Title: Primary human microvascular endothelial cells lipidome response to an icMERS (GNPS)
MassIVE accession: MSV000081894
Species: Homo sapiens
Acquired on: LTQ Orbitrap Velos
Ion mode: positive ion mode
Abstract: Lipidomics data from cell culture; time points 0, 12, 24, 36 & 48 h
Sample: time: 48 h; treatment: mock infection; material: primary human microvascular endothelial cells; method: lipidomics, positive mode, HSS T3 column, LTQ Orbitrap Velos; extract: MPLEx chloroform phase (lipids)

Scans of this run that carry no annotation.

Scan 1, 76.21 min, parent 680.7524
Ion m/z:
357.4263 358.3996
intensity:
1000 533

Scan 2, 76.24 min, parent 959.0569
Ion m/z:
959.0546 97.1005 111.1158 123.1166 109.1011 95.0849 140.1424 124.1106 260.8366 257.8899 862.0577 939.1196 453.7548 150.0402
intensity:
1000 320 231 213 203 155 142 123 121 119 116 115 110 109

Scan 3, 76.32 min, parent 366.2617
Ion m/z:
309.0532 340.1223 348.4081 307.1652 339.3029 310.2973 136.0867 296.3094 311.2178 331.2556 279.1087 305.2000 265.1845 282.3545
intensity:
1000 397 335 82 76 73 72 64 61 61 55 54 45 42

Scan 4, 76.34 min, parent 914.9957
Ion m/z:
898.1426 897.0419 880.0466 878.9670 856.9477
intensity:
1000 519 232 67 43

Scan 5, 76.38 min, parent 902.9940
Ion m/z:
886.1011 885.0941 603.6327 590.7759 591.8198
intensity:
1000 233 154 66 42

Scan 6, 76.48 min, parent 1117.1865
Ion m/z:
1099.2009 1052.1667 1054.2236 1100.2712 1064.1222 1082.3008 1046.3196 1048.1467 1010.3074 1081.6588 1053.2098 1061.1798 1061.9949 1115.3059
intensity:
1000 320 308 262 255 252 171 153 141 136 110 88 88 87

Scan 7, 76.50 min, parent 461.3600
Ion m/z:
289.0910 141.0849 303.1793 155.1454 99.1222 307.2527 85.0763 321.2563 443.4001 149.0736 83.1109 301.9299 167.0916 444.2035
intensity:
1000 767 762 589 465 380 361 252 106 90 63 49 48 40

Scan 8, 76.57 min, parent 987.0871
Ion m/z:
970.0710 969.0256 370.4468 659.7639 631.8667 687.9134 776.9608 929.1356 952.2242
intensity:
1000 248 56 47 37 36 32 32 32

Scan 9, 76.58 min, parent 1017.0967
Ion m/z:
201.1267 999.1211 537.5713 231.8214 1011.5280 187.1183 863.9287 343.0870 144.8964 958.8353 939.5222 197.7961 189.9857 734.3785
intensity:
1000 456 442 411 394 394 382 376 365 364 359 357 353 349

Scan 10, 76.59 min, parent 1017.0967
Ion m/z:
1000.1623 982.3428
intensity:
1000 30

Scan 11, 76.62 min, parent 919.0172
Ion m/z:
902.0992 901.2509 900.5013 590.7736 605.5555 873.2106 857.0580 884.0981 576.7495 799.5989 563.7908 562.7807 638.7097 591.6635
intensity:
1000 355 107 97 88 69 67 53 52 52 48 46 46 42

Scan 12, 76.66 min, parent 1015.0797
Ion m/z:
998.2347 997.3252 980.2521 962.1721
intensity:
1000 100 49 42

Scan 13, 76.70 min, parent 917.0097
Ion m/z:
900.0609 899.0761
intensity:
1000 245

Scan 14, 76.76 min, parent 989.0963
Ion m/z:
972.2559 971.5338 970.4113 689.7644 624.8860 926.3453 633.7339 536.0159 623.7278 744.3596 605.7384 951.4579 692.0140 717.6337
intensity:
1000 856 148 98 84 79 60 46 46 44 36 36 34 34

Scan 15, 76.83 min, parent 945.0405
Ion m/z:
927.9305 926.3323
intensity:
1000 53

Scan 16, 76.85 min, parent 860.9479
Ion m/z:
860.9481 300.3251 356.3877 296.3302 842.9393 184.0728 352.3926 282.3148 328.3565 338.3768
intensity:
1000 256 147 58 47 36 36 28 20 17

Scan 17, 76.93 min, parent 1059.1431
Ion m/z:
1059.1494 201.1262 1031.4768 354.6854 675.0606 650.4249 137.1609 552.4479 300.3301 229.8660 486.0844 533.0739 606.4623 530.6536
intensity:
1000 823 343 334 325 318 314 310 294 294 288 286 286 282

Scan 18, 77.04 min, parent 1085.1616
Ion m/z:
1050.2917 1068.3020 1032.3494 1067.2521 1049.3556 1011.3867
intensity:
1000 396 198 156 65 53

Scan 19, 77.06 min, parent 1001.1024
Ion m/z:
984.2649 983.2496 966.2083 965.1796 425.4673 478.5710 211.2604 633.7317 509.4407 971.4335 608.7954 801.1918 943.2538 847.1472
intensity:
1000 638 188 96 68 50 49 48 43 43 42 37 36 36

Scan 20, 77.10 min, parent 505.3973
Ion m/z:
487.4667 497.0941 488.4644 447.3212 463.4747 469.1826 445.2287 337.1642 459.5126 456.7781 497.7206 409.0554 418.2708 292.1121
intensity:
1000 334 319 306 167 157 133 129 124 123 111 105 98 96

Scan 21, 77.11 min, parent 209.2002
Ion m/z:
149.0661 191.0955 167.0732 182.2188 189.9594
intensity:
1000 819 468 86 35

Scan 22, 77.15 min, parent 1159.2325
Ion m/z:
1141.2430 1124.3370 1106.5096 1142.2047 1076.5961 1088.3848 710.7217 1090.4666 1103.0605 1094.4369 894.6392 338.1182 1110.4636 664.0157
intensity:
1000 864 598 568 507 484 445 399 330 326 321 295 290 288

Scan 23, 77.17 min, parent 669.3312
Ion m/z:
295.2912 652.4330 552.6187 340.0695 650.7448 651.7105 277.2655 524.5968 583.9094 597.8311 311.2800 581.6829 544.6085 371.2497
intensity:
1000 963 837 524 347 277 242 57 54 51 51 49 40 40

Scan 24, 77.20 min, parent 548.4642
Ion m/z:
490.3625 530.5059 531.4691 503.4231 235.2963 305.1389 436.4221 443.3958 475.4975 461.2956 394.4492 310.6631 489.2862 341.3658
intensity:
1000 755 604 133 105 101 95 93 92 89 87 82 75 73

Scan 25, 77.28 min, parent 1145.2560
Ion m/z:
1127.3737 1090.2542 1096.6841 893.9362 1128.3467 1107.4255 748.9238 1110.4380 459.4903 1035.3271
intensity:
1000 215 64 56 47 43 42 41 36 32

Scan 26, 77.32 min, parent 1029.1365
Ion m/z:
1012.2058 1011.3311 370.4427 994.2846 1010.3152 908.0684 818.5825 815.9322 253.1725 971.3781
intensity:
1000 462 60 58 55 50 34 32 32 30

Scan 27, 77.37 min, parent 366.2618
Ion m/z:
309.0500 340.0699 349.3598 322.2979 348.3442 311.3361 321.3915 312.2762 267.2485 224.1020 282.2810 210.9848 279.1594 268.2730
intensity:
1000 394 295 169 154 112 71 45 43 42 42 36 34 33

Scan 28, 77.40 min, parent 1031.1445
Ion m/z:
1014.2045 1013.2825 799.3843 995.0958 973.4669 968.1749 1012.1882 879.9337 750.9474 699.9239 238.2598 982.1364 293.0766 996.2737
intensity:
1000 437 66 58 58 57 50 45 45 43 42 41 40 40

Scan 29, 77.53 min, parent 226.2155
Ion m/z:
226.2180 180.2007 166.1511 141.1478 193.2454 167.1871 185.1336 168.2129 170.1677 126.1335 123.0930 183.9988 191.2225 183.2050
intensity:
1000 474 272 146 130 103 76 56 45 42 34 25 25 22

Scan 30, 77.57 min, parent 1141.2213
Ion m/z:
1124.4336 1123.4463 1106.4867 1105.8665 1088.1417 1048.4493 1067.2478 1136.2128 859.1541 772.8873 1099.7213 1083.2776 857.0705 395.2700
intensity:
1000 689 402 291 127 53 52 52 51 51 48 44 44 44

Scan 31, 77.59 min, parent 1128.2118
Ion m/z:
1094.2577 1112.2644 1076.3085 1111.3525 1093.4142 1055.4572 1073.2858
intensity:
1000 976 185 169 102 51 39

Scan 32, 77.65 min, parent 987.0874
Ion m/z:
970.1755 969.3254 631.7653 941.3091 687.8593 660.0125
intensity:
1000 584 56 51 36 31

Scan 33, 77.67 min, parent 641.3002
Ion m/z:
624.4086 267.3319 623.6474 339.9713 524.6210 622.7550 510.7184 607.2955 565.2961
intensity:
1000 562 314 304 209 188 43 34 32

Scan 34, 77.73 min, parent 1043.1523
Ion m/z:
1026.2946 1025.2454 1008.3828 1013.1786 1007.4509 1024.0533 687.8231 930.3001 983.3129 847.0601 759.1375 762.9395 945.3253 678.9517
intensity:
1000 478 143 121 69 61 61 60 55 55 53 52 49 46

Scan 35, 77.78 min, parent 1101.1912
Ion m/z:
201.1269 1101.2057 245.1380 537.9089 783.1033 398.4887 735.3089 262.8542 575.2331 139.9427 182.0903 240.1093
intensity:
1000 972 372 355 344 334 315 302 300 298 297 290

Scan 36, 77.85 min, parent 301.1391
Ion m/z:
301.1398 240.2323 282.3145 245.0789 241.0016
intensity:
1000 27 24 12 6

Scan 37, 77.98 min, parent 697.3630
Ion m/z:
323.3253 680.4131 679.6566 580.6854 340.0410 305.3078 311.3247 638.1505 566.7319 639.5775 637.1574 606.8741 552.7014
intensity:
1000 668 499 441 238 150 96 83 82 59 56 34 32

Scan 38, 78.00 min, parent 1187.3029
Ion m/z:
1169.3868 1187.2875 1132.2357 1170.2872 1151.3312 1152.3949 1134.3170 1185.0006 963.9669 750.2686 1138.5804 703.5428 1168.6052 1007.2789
intensity:
1000 986 133 125 90 76 75 70 47 43 42 42 41 39

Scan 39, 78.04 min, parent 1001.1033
Ion m/z:
984.3351 983.2907 943.3171 965.2328 966.4445 967.1993 971.3947 465.8539 704.0096 926.9976 912.9971 945.0992 678.9161 689.3477
intensity:
1000 986 58 57 50 46 46 43 41 41 40 38 37 36

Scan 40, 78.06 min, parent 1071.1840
Ion m/z:
1055.1196 1054.1863 665.7551 301.3420 903.9572 239.2813 997.9458 1011.9681 747.8805 675.7662 1014.2865 920.0214 820.0168 632.9313
intensity:
1000 637 60 58 49 47 43 41 40 38 38 36 34 33

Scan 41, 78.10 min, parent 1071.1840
Ion m/z:
1054.2212 1053.1960 1036.2854 978.2615 1051.9965 1015.1861 1041.2621 1035.5569 1012.3920 239.2875 1026.1345 857.7757 985.3031 1011.2721
intensity:
1000 260 136 79 73 58 57 50 40 40 36 35 34 33

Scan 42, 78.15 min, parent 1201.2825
Ion m/z:
1183.3446 1130.3796 1136.3511 1148.4354 1134.3696 1184.2397 1117.2289 1165.6908 1076.3480 1166.3593 1142.1373 449.2251 1069.4485 1120.6116
intensity:
1000 412 393 342 319 293 220 183 181 180 164 161 156 147

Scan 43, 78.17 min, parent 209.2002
Ion m/z:
149.0831 191.0629 167.1051
intensity:
1000 770 498

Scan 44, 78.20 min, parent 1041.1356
Ion m/z:
1041.1310 362.3342 418.2126 652.6292 383.1127 897.1002 700.8002 390.6822 214.9860
intensity:
1000 67 62 62 60 60 59 55 54

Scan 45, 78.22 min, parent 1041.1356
Ion m/z:
1024.2379 1023.2208 1006.3277 997.2523 1005.2953 1024.9221 788.0076 901.2429 957.3110 1008.6812 700.9615 985.2922 1007.2850 629.8319
intensity:
1000 497 342 111 100 83 81 70 66 62 59 54 52 48

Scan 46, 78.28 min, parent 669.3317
Ion m/z:
652.1455 295.2793 552.6152 340.0715 277.3112 311.3469 651.0775 283.3354 653.0266 295.8888 649.9219
intensity:
1000 708 453 192 88 80 51 42 36 35 35

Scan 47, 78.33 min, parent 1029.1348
Ion m/z:
1012.1733 1011.4798 1029.1421 999.0661 1010.2190 954.3490 746.0538 379.3781 598.4170 964.0504 842.5977 983.4520 529.5096
intensity:
1000 787 625 79 65 50 49 41 40 38 38 33 32

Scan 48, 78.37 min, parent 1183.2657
Ion m/z:
1148.3595 1165.4030 1166.5149 1070.3306 1124.2142 1127.6382 465.5309 704.0740 1137.5695 664.0917 634.1803 1110.5653 867.2292 1153.1926
intensity:
1000 998 694 181 163 136 115 105 103 97 89 89 86 86

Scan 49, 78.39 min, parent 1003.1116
Ion m/z:
986.2244 985.1547 957.5284 921.1792 664.9490 944.9336 974.5977 774.9749 652.6533 973.2554 552.7709 736.9368 899.7647 315.3301
intensity:
1000 459 161 149 130 127 112 98 97 83 79 78 77 77

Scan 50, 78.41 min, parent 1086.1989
Ion m/z:
1069.1365 1070.1746 1029.1344 990.5204 328.3301 437.2902 785.7855 889.9696 695.7846 706.4854 356.3105 1047.1226 472.4619 527.6358
intensity:
1000 636 227 210 172 149 142 135 134 119 116 98 92 89

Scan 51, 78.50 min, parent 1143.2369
Ion m/z:
1126.3167 1125.4387
intensity:
1000 102

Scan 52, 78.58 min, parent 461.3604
Ion m/z:
289.0794 303.1593 155.1476 307.1937 321.2055 149.0446
intensity:
1000 883 630 378 364 112

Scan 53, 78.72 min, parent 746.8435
Ion m/z:
746.8447 746.6181 747.1137 746.5542 746.4985 746.4363 747.1722
intensity:
1000 6 6 6 6 5 5

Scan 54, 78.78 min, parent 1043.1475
Ion m/z:
1026.3337 1025.2805 1008.1752 982.9573 1007.5335 566.7530 1006.3008 1005.3712 300.3224 438.3782 687.6884 791.8275 1034.1848 930.2042
intensity:
1000 616 133 127 104 97 89 86 84 80 75 71 70 60

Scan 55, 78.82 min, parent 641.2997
Ion m/z:
624.1605 267.3246 340.0688 623.1945 524.6733 284.3118
intensity:
1000 381 236 126 79 35

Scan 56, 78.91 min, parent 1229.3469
Ion m/z:
1211.5599 1210.9055 1220.1812 1212.3064 1176.5712 1174.2567 1193.5664 1213.2430 1194.3014
intensity:
1000 86 68 52 50 48 46 43 37

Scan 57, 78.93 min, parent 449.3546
Ion m/z:
291.1355 141.0815 290.2158 142.1355 289.1057 309.1970 431.4679 308.2747 307.2662 432.5057 149.0290 151.0291 393.3505 394.1405
intensity:
1000 945 852 672 448 337 245 224 183 121 101 78 51 45

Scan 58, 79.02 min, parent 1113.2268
Ion m/z:
1096.2957 1094.9058 1006.2044 1078.0967 1092.6130 997.0350 443.4818 309.3422 1019.4139 823.7789 678.8519 845.0001
intensity:
1000 142 74 52 41 40 34 34 32 32 31 31

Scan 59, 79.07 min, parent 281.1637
Ion m/z:
150.0262 151.0274 149.0224 101.0985 265.8359 140.9102 218.7615 176.8366 95.0594
intensity:
1000 887 584 166 147 144 140 139 136

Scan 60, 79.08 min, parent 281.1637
Ion m/z:
207.1290 206.0740 205.0840 263.2921 149.0942 151.1220 150.0632 264.2676 245.2948
intensity:
1000 479 203 167 117 108 90 55 51
